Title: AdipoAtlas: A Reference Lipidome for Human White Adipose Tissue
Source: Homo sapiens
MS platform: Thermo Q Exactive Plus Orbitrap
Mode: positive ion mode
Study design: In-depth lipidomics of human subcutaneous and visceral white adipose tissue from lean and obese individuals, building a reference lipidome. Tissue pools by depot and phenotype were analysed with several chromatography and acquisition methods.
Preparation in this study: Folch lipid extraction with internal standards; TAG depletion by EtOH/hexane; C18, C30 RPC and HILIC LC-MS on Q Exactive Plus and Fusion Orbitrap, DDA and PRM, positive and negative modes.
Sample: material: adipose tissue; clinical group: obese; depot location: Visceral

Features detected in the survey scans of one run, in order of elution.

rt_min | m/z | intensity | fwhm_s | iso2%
36.05 | 158.027 | 2.8e7 | 3 | -
36.08 | 146.980 | 7.2e6 | 13 | -
36.08 | 103.956 | 3.9e6 | 4 | -
36.08 | 144.982 | 1.5e7 | 6 | -
36.11 | 158.027 | 3.0e7 | 12 | -
36.12 | 149.023 | 3.3e6 | 7 | -
36.12 | 214.095 | 2.6e6 | 8 | -
36.14 | 103.956 | 3.7e6 | 7 | -
36.15 | 100.076 | 5.0e6 | 8 | -
36.18 | 177.055 | 2.1e6 | 9 | -
36.21 | 159.030 | 2.2e6 | 57 | -
36.26 | 159.011 | 3.0e6 | 4 | -
36.27 | 158.027 | 2.9e7 | 3 | -
36.27 | 144.982 | 1.5e7 | 9 | -
36.28 | 226.952 | 4.4e6 | 8 | -
36.28 | 214.095 | 2.4e6 | 18 | -
36.30 | 103.956 | 3.7e6 | 9 | 47
36.37 | 144.982 | 1.5e7 | 8 | -
36.37 | 177.055 | 2.1e6 | 25 | -
36.38 | 158.027 | 3.0e7 | 10 | -
36.38 | 100.076 | 4.8e6 | 11 | -
36.38 | 149.023 | 3.2e6 | 7 | -
36.40 | 103.956 | 3.7e6 | 9 | -
36.42 | 214.084 | 2.8e6 | 21 | -
36.45 | 149.024 | 2.7e6 | 3 | -
36.46 | 158.027 | 2.9e7 | 3 | -
36.48 | 149.023 | 3.4e6 | 9 | -
36.50 | 214.085 | 2.6e6 | 24 | -
36.51 | 144.982 | 1.5e7 | 5 | -
36.51 | 146.980 | 7.2e6 | 26 | -
36.51 | 100.076 | 4.7e6 | 7 | -
36.53 | 226.952 | 4.6e6 | 23 | -
36.53 | 215.089 | 3.0e6 | 198 | -
36.56 | 159.011 | 2.8e6 | 20 | -
36.60 | 158.027 | 2.8e7 | 5 | -
36.60 | 103.956 | 3.8e6 | 8 | -
36.62 | 100.076 | 4.6e6 | 5 | -
36.63 | 214.095 | 2.5e6 | 17 | -
36.65 | 100.076 | 4.7e6 | 4 | -
36.65 | 158.027 | 2.9e7 | 4 | -
36.67 | 144.982 | 1.5e7 | 3 | -
36.68 | 146.980 | 7.0e6 | 4 | -
36.69 | 149.023 | 3.6e6 | 7 | -
36.71 | 158.027 | 3.0e7 | 7 | -
36.71 | 141.000 | 9.1e6 | 5 | -
36.72 | 214.084 | 2.6e6 | 8 | -
36.73 | 144.982 | 1.5e7 | 8 | -
36.73 | 103.956 | 3.6e6 | 4 | 49
36.74 | 214.095 | 2.4e6 | 10 | -
36.76 | 226.951 | 4.6e6 | 6 | -
36.78 | 149.023 | 3.3e6 | 10 | -
36.80 | 159.011 | 2.6e6 | 6 | -
36.81 | 146.980 | 7.5e6 | 13 | -
36.81 | 103.956 | 3.8e6 | 3 | -
36.84 | 158.027 | 2.9e7 | 6 | -
36.84 | 214.084 | 2.6e6 | 16 | -
36.86 | 226.951 | 4.3e6 | 3 | -
36.86 | 214.095 | 2.1e6 | 5 | -
36.88 | 144.982 | 1.6e7 | 11 | -
36.90 | 103.956 | 3.8e6 | 7 | -
36.90 | 159.030 | 2.2e6 | 14 | -
36.91 | 141.000 | 8.8e6 | 5 | -
36.91 | 214.095 | 2.3e6 | 11 | -
36.93 | 226.951 | 4.1e6 | 4 | -
36.93 | 149.023 | 3.5e6 | 8 | -
36.95 | 159.011 | 2.4e6 | 6 | -
36.95 | 164.013 | 2.3e6 | 38 | -
36.97 | 141.000 | 9.1e6 | 3 | -
37.00 | 100.076 | 5.1e6 | 9 | -
37.00 | 103.956 | 4.0e6 | 7 | -
37.01 | 158.027 | 3.1e7 | 10 | -
37.03 | 214.084 | 2.8e6 | 10 | -
37.05 | 103.956 | 3.6e6 | 2 | -
37.05 | 149.023 | 3.0e6 | 2 | -
37.07 | 214.085 | 2.5e6 | 6 | -
37.08 | 159.011 | 2.7e6 | 5 | -
37.10 | 149.023 | 3.2e6 | 3 | -
37.10 | 146.980 | 7.4e6 | 5 | -
37.10 | 103.956 | 3.9e6 | 4 | -
37.11 | 214.095 | 2.4e6 | 5 | -
37.12 | 149.023 | 3.4e6 | 6 | -
37.14 | 159.011 | 2.5e6 | 3 | -
37.15 | 102.128 | 1.1e8 | 2 | -
37.15 | 146.980 | 7.3e6 | 6 | -
37.16 | 158.027 | 2.8e7 | 3 | -
37.16 | 226.951 | 4.4e6 | 20 | -
37.18 | 212.074 | 2.6e6 | 174 | -
37.19 | 158.027 | 3.1e7 | 5 | -
37.19 | 103.132 | 8.5e6 | 3 | -
37.19 | 103.956 | 4.0e6 | 8 | -
37.19 | 214.084 | 2.7e6 | 15 | -
37.20 | 141.000 | 9.0e6 | 16 | -
37.23 | 146.980 | 7.3e6 | 3 | -
37.26 | 144.982 | 1.7e7 | 9 | -
37.26 | 103.956 | 3.8e6 | 3 | -
37.27 | 100.076 | 4.8e6 | 10 | -
37.27 | 149.023 | 3.3e6 | 6 | -
37.28 | 214.095 | 2.5e6 | 21 | -
37.29 | 158.027 | 3.0e7 | 8 | -
37.29 | 141.000 | 9.1e6 | 5 | -
37.30 | 100.076 | 4.4e6 | 2 | -
37.30 | 149.023 | 3.6e6 | 6 | -
37.32 | 159.011 | 2.4e6 | 5 | -
37.34 | 226.951 | 4.2e6 | 4 | -
37.35 | 214.084 | 2.9e6 | 8 | -
37.35 | 145.017 | 2.4e6 | 142 | -
37.35 | 100.076 | 4.7e6 | 4 | -
37.37 | 141.000 | 8.8e6 | 3 | -
37.39 | 100.076 | 4.7e6 | 3 | -
37.39 | 226.951 | 4.1e6 | 3 | -
37.39 | 159.011 | 2.6e6 | 5 | -
37.42 | 214.084 | 2.2e6 | 5 | -
37.42 | 214.094 | 2.2e6 | 4 | -
37.43 | 144.982 | 1.6e7 | 13 | -
37.43 | 146.980 | 7.7e6 | 14 | -
37.43 | 214.084 | 2.6e6 | 7 | -
37.44 | 159.011 | 3.0e6 | 7 | -
37.49 | 226.951 | 4.5e6 | 10 | -
37.50 | 149.023 | 3.3e6 | 8 | -
37.51 | 144.982 | 1.7e7 | 7 | -
37.51 | 146.980 | 7.5e6 | 4 | -
37.52 | 158.027 | 3.0e7 | 5 | -
37.52 | 141.000 | 9.3e6 | 12 | -
37.52 | 103.956 | 4.4e6 | 5 | -
37.55 | 177.055 | 2.3e6 | 44 | -
37.57 | 100.076 | 4.9e6 | 22 | -
37.57 | 159.011 | 2.4e6 | 7 | -
37.61 | 158.027 | 3.1e7 | 3 | -
37.61 | 226.951 | 4.3e6 | 3 | -
37.61 | 105.954 | 2.0e6 | 8 | -
37.61 | 103.956 | 4.2e6 | 5 | -
37.62 | 214.084 | 2.6e6 | 16 | -
37.63 | 146.980 | 7.7e6 | 6 | -
37.65 | 144.982 | 1.7e7 | 5 | -
37.65 | 214.095 | 2.9e6 | 15 | -
37.67 | 159.011 | 2.6e6 | 8 | -
37.69 | 149.023 | 3.2e6 | 4 | -
37.71 | 158.027 | 3.0e7 | 7 | -
37.71 | 214.084 | 2.3e6 | 6 | -
37.72 | 103.956 | 4.2e6 | 5 | -
37.73 | 149.023 | 3.2e6 | 3 | -
37.73 | 214.095 | 2.3e6 | 6 | -
37.73 | 177.055 | 2.1e6 | 18 | -
37.74 | 226.951 | 4.4e6 | 16 | -
37.75 | 146.980 | 7.8e6 | 6 | -
37.76 | 158.027 | 2.9e7 | 3 | -
37.76 | 144.982 | 1.7e7 | 15 | -
37.76 | 103.956 | 3.9e6 | 2 | -
37.76 | 215.089 | 2.8e6 | 22 | -
37.79 | 100.076 | 4.4e6 | 2 | -
37.80 | 214.084 | 2.7e6 | 14 | -
37.82 | 149.023 | 3.4e6 | 6 | -
37.82 | 214.095 | 2.7e6 | 12 | -
37.85 | 146.980 | 7.8e6 | 8 | -
37.86 | 141.000 | 9.4e6 | 7 | -
37.86 | 103.956 | 4.3e6 | 8 | -
37.86 | 158.027 | 3.0e7 | 10 | -
37.94 | 146.980 | 7.7e6 | 4 | -
37.95 | 214.084 | 3.0e6 | 30 | -
37.96 | 141.000 | 9.0e6 | 7 | -
37.98 | 158.027 | 3.1e7 | 6 | -
37.98 | 100.076 | 4.5e6 | 3 | -
38.02 | 100.076 | 4.7e6 | 17 | -
38.03 | 149.023 | 3.5e6 | 15 | -
38.04 | 159.011 | 2.4e6 | 6 | -
38.06 | 144.982 | 1.7e7 | 7 | -
38.06 | 226.951 | 4.5e6 | 26 | -
38.06 | 159.030 | 2.0e6 | 26 | -
38.07 | 146.980 | 8.0e6 | 8 | -
38.10 | 100.076 | 4.8e6 | 4 | -
38.11 | 177.055 | 2.1e6 | 11 | -
38.12 | 103.956 | 4.0e6 | 3 | -
38.17 | 159.011 | 2.8e6 | 12 | -
38.18 | 100.076 | 4.8e6 | 5 | -
38.21 | 100.076 | 4.5e6 | 2 | -
38.24 | 158.027 | 3.0e7 | 6 | -
38.24 | 144.982 | 1.7e7 | 9 | -
38.25 | 141.000 | 9.4e6 | 17 | -
38.25 | 215.089 | 3.0e6 | 54 | -
38.26 | 103.956 | 4.4e6 | 6 | -
38.27 | 141.000 | 8.8e6 | 4 | -
38.28 | 158.027 | 3.1e7 | 2 | -
38.28 | 146.980 | 7.9e6 | 15 | -
38.30 | 103.956 | 4.2e6 | 2 | -
38.33 | 102.128 | 1.1e8 | 4 | -
38.34 | 100.076 | 4.6e6 | 7 | -
38.35 | 158.027 | 3.0e7 | 5 | -
38.36 | 177.055 | 2.1e6 | 21 | -
38.37 | 105.954 | 2.1e6 | 14 | -
38.38 | 226.951 | 4.3e6 | 8 | -
38.39 | 144.982 | 1.7e7 | 10 | -
38.39 | 146.980 | 8.0e6 | 5 | -
38.45 | 144.982 | 1.7e7 | 6 | -
38.47 | 214.085 | 2.6e6 | 6 | -
38.50 | 158.027 | 3.0e7 | 10 | -
38.50 | 141.000 | 9.3e6 | 12 | -
38.50 | 146.980 | 8.4e6 | 7 | -
38.51 | 103.956 | 4.4e6 | 11 | -
38.51 | 226.951 | 4.2e6 | 3 | -
38.57 | 100.076 | 4.8e6 | 13 | -
38.57 | 159.011 | 2.5e6 | 5 | -
38.58 | 144.982 | 1.7e7 | 10 | -
38.58 | 146.980 | 8.3e6 | 17 | -
38.58 | 149.023 | 3.2e6 | 9 | -
38.58 | 177.055 | 2.1e6 | 7 | -
38.59 | 105.954 | 2.1e6 | 8 | -
38.60 | 158.027 | 3.0e7 | 6 | -
38.60 | 141.000 | 9.0e6 | 5 | -
38.61 | 214.085 | 2.5e6 | 23 | -
38.63 | 226.951 | 4.2e6 | 7 | -
38.64 | 159.011 | 2.7e6 | 6 | -
38.65 | 144.982 | 1.7e7 | 2 | -
38.66 | 158.027 | 2.9e7 | 6 | -
38.67 | 214.084 | 2.4e6 | 7 | -
38.69 | 103.956 | 4.4e6 | 9 | -
38.70 | 149.023 | 3.0e6 | 5 | -
38.70 | 177.055 | 2.1e6 | 5 | -
38.76 | 214.095 | 2.4e6 | 12 | -
38.76 | 177.055 | 2.2e6 | 9 | -
38.78 | 214.084 | 2.5e6 | 7 | -
38.81 | 144.982 | 1.8e7 | 17 | -
38.81 | 149.023 | 3.2e6 | 6 | -
38.83 | 159.011 | 2.8e6 | 7 | -
38.83 | 145.017 | 2.4e6 | 39 | -
38.84 | 100.076 | 4.7e6 | 7 | -
38.86 | 141.000 | 9.0e6 | 16 | -
38.86 | 214.084 | 2.8e6 | 16 | -
38.89 | 158.027 | 3.0e7 | 13 | -
38.90 | 146.980 | 8.0e6 | 8 | -
38.91 | 226.951 | 4.4e6 | 16 | -
38.92 | 100.076 | 4.5e6 | 2 | -
38.92 | 149.023 | 3.3e6 | 8 | -
38.96 | 100.076 | 4.4e6 | 4 | -
38.98 | 214.095 | 2.6e6 | 17 | -
38.99 | 144.982 | 1.8e7 | 4 | -
38.99 | 105.954 | 2.0e6 | 6 | -
39.00 | 146.980 | 8.2e6 | 3 | -
39.01 | 103.956 | 4.7e6 | 23 | -
39.01 | 149.023 | 3.1e6 | 3 | -
39.04 | 149.023 | 3.0e6 | 2 | -
39.05 | 177.055 | 2.2e6 | 13 | -
39.08 | 158.027 | 3.1e7 | 10 | -
39.08 | 226.951 | 4.3e6 | 6 | -
39.08 | 214.084 | 2.9e6 | 11 | -
39.12 | 226.951 | 4.1e6 | 2 | -
39.12 | 145.017 | 2.4e6 | 3 | -
39.13 | 144.982 | 1.8e7 | 11 | -
39.13 | 146.980 | 8.5e6 | 7 | -
39.16 | 158.027 | 3.1e7 | 4 | -
39.16 | 141.000 | 9.7e6 | 21 | -
39.16 | 100.076 | 4.3e6 | 6 | -
39.16 | 177.055 | 2.2e6 | 6 | -
39.21 | 146.980 | 8.1e6 | 8 | -
39.21 | 103.956 | 4.7e6 | 7 | -
39.22 | 149.023 | 3.3e6 | 15 | -
39.27 | 214.084 | 2.8e6 | 24 | -
39.28 | 159.011 | 2.6e6 | 15 | -
39.30 | 159.031 | 2.0e6 | 4 | -
39.31 | 146.980 | 8.2e6 | 3 | -
39.31 | 103.956 | 4.6e6 | 2 | -
39.32 | 100.076 | 5.2e6 | 3 | -
39.33 | 214.095 | 2.8e6 | 16 | -
39.34 | 144.982 | 1.9e7 | 13 | -
39.36 | 158.027 | 3.0e7 | 9 | -
39.39 | 103.956 | 3.9e6 | 2 | -
39.40 | 158.027 | 2.9e7 | 3 | -
39.41 | 149.023 | 3.3e6 | 5 | -
39.42 | 141.000 | 9.4e6 | 17 | -
39.43 | 158.027 | 3.0e7 | 4 | -
39.43 | 103.956 | 4.6e6 | 3 | -
39.43 | 177.055 | 2.2e6 | 4 | -
39.43 | 105.954 | 2.0e6 | 7 | -
39.45 | 146.980 | 9.0e6 | 9 | -
39.45 | 214.095 | 2.4e6 | 10 | -
39.46 | 164.013 | 2.5e6 | 150 | -
39.48 | 159.011 | 2.8e6 | 5 | -
39.48 | 145.017 | 2.3e6 | 24 | -
39.51 | 144.982 | 1.7e7 | 3 | -
39.52 | 100.076 | 5.0e6 | 20 | -
39.56 | 226.951 | 4.4e6 | 14 | -
39.58 | 146.980 | 8.5e6 | 4 | -
39.58 | 103.956 | 4.5e6 | 4 | -
39.58 | 159.011 | 2.4e6 | 4 | -
39.59 | 149.023 | 3.2e6 | 6 | -
39.60 | 177.055 | 2.1e6 | 7 | -
39.62 | 158.027 | 2.9e7 | 12 | -
39.62 | 226.951 | 4.1e6 | 2 | -
39.63 | 103.956 | 4.5e6 | 4 | -
39.65 | 146.980 | 8.4e6 | 5 | -
39.66 | 214.084 | 2.6e6 | 18 | -
39.66 | 105.954 | 2.1e6 | 10 | -
39.69 | 159.011 | 2.7e6 | 7 | -
39.70 | 141.000 | 8.8e6 | 4 | -
39.70 | 214.095 | 2.7e6 | 16 | -
39.70 | 105.954 | 2.2e6 | 9 | -
39.71 | 146.980 | 8.4e6 | 4 | -
39.71 | 149.023 | 3.2e6 | 4 | -
39.72 | 226.951 | 4.1e6 | 5 | -
39.75 | 144.982 | 1.9e7 | 7 | -
39.76 | 146.980 | 8.6e6 | 12 | -
39.76 | 226.951 | 4.5e6 | 10 | -
39.76 | 159.011 | 2.6e6 | 6 | -
39.76 | 145.017 | 2.4e6 | 28 | -
39.77 | 100.076 | 5.0e6 | 6 | -
39.78 | 158.027 | 2.9e7 | 7 | -
39.78 | 103.956 | 4.4e6 | 10 | -
39.81 | 214.084 | 2.8e6 | 14 | -
39.82 | 102.128 | 1.1e8 | 3 | -
39.86 | 144.982 | 1.9e7 | 16 | -
39.86 | 100.076 | 4.6e6 | 5 | -
39.88 | 159.011 | 2.7e6 | 12 | -
39.90 | 149.023 | 3.2e6 | 4 | -
39.92 | 141.000 | 9.3e6 | 18 | -
39.92 | 105.954 | 2.3e6 | 5 | -
39.96 | 103.956 | 4.7e6 | 13 | -
39.96 | 100.076 | 4.7e6 | 5 | -
39.97 | 105.954 | 2.0e6 | 6 | -
39.99 | 177.055 | 2.2e6 | 21 | -
40.04 | 100.076 | 5.0e6 | 4 | -
40.05 | 158.027 | 3.0e7 | 3 | -
40.07 | 214.084 | 2.6e6 | 14 | -
40.07 | 105.954 | 2.3e6 | 9 | -
40.09 | 103.956 | 4.7e6 | 2 | -
40.10 | 159.011 | 2.8e6 | 22 | -
40.10 | 100.076 | 5.2e6 | 6 | -
40.11 | 158.027 | 2.9e7 | 3 | -
40.13 | 141.000 | 9.3e6 | 5 | -
40.15 | 214.084 | 2.5e6 | 9 | -
40.17 | 144.982 | 1.9e7 | 12 | -
40.18 | 149.023 | 3.5e6 | 21 | -
40.20 | 214.095 | 2.8e6 | 33 | -
40.22 | 141.000 | 9.1e6 | 7 | -
40.24 | 100.076 | 4.8e6 | 6 | -
40.27 | 144.982 | 2.0e7 | 7 | -
40.27 | 103.956 | 5.1e6 | 11 | -
40.29 | 177.055 | 2.2e6 | 23 | -
40.31 | 226.951 | 4.2e6 | 11 | -
40.32 | 159.030 | 2.2e6 | 37 | -
40.33 | 214.095 | 2.3e6 | 5 | -
40.34 | 144.982 | 2.0e7 | 2 | -
40.34 | 100.076 | 4.7e6 | 10 | -
40.36 | 144.982 | 2.0e7 | 16 | -
40.36 | 214.084 | 2.7e6 | 16 | -
40.36 | 105.954 | 2.2e6 | 20 | -
40.36 | 146.980 | 9.0e6 | 13 | -
40.36 | 149.023 | 3.4e6 | 10 | -
40.47 | 103.956 | 4.8e6 | 12 | -
40.47 | 177.055 | 2.1e6 | 11 | -
40.48 | 159.011 | 2.6e6 | 12 | -
40.49 | 100.076 | 4.6e6 | 2 | -
40.50 | 214.095 | 2.5e6 | 31 | -
40.51 | 214.084 | 2.8e6 | 13 | -
40.52 | 226.952 | 4.2e6 | 11 | -
40.55 | 158.027 | 3.0e7 | 4 | -
40.55 | 103.956 | 4.9e6 | 3 | -
40.56 | 100.076 | 4.8e6 | 5 | -
40.59 | 144.982 | 1.9e7 | 7 | -
40.60 | 146.980 | 9.1e6 | 10 | -
40.60 | 100.076 | 4.4e6 | 2 | -
40.60 | 149.023 | 3.3e6 | 9 | -
40.61 | 177.055 | 2.1e6 | 3 | -
40.61 | 125.986 | 2.0e6 | 17 | -
40.61 | 158.027 | 3.0e7 | 4 | -
40.61 | 105.954 | 2.2e6 | 7 | -
40.66 | 214.085 | 2.9e6 | 15 | -
40.67 | 141.000 | 9.3e6 | 11 | -
40.67 | 103.956 | 5.1e6 | 6 | -
40.67 | 159.011 | 2.2e6 | 5 | -
40.69 | 146.980 | 8.8e6 | 5 | -
40.71 | 149.023 | 3.4e6 | 12 | -
40.72 | 214.085 | 2.4e6 | 6 | -
40.72 | 145.017 | 2.4e6 | 5 | -
40.75 | 146.980 | 9.1e6 | 3 | -
40.75 | 141.000 | 8.3e6 | 3 | -
40.75 | 105.954 | 2.4e6 | 6 | -
40.77 | 103.132 | 7.6e6 | 3 | -
40.78 | 177.055 | 2.3e6 | 31 | -
40.80 | 159.011 | 2.6e6 | 3 | -
40.84 | 158.027 | 2.9e7 | 6 | -
40.84 | 145.017 | 2.3e6 | 10 | -
40.87 | 159.011 | 2.7e6 | 8 | -
40.87 | 214.095 | 2.3e6 | 11 | -
40.89 | 105.954 | 2.2e6 | 4 | -
40.90 | 103.956 | 4.9e6 | 11 | -
40.91 | 144.982 | 2.0e7 | 13 | -
40.91 | 125.986 | 2.0e6 | 11 | -
40.92 | 214.084 | 2.9e6 | 16 | -
40.93 | 226.951 | 4.3e6 | 10 | -
40.97 | 146.980 | 9.0e6 | 5 | -
40.99 | 158.027 | 3.1e7 | 12 | -
40.99 | 141.000 | 9.0e6 | 12 | -
40.99 | 149.023 | 3.2e6 | 4 | -
41.01 | 145.017 | 2.6e6 | 8 | -
41.04 | 159.011 | 2.3e6 | 10 | -
41.05 | 226.951 | 4.1e6 | 3 | -
41.05 | 214.085 | 2.2e6 | 7 | -
41.06 | 105.954 | 2.2e6 | 4 | -
41.06 | 146.980 | 9.2e6 | 6 | -
41.06 | 214.085 | 2.8e6 | 19 | -
41.08 | 141.000 | 9.4e6 | 6 | -
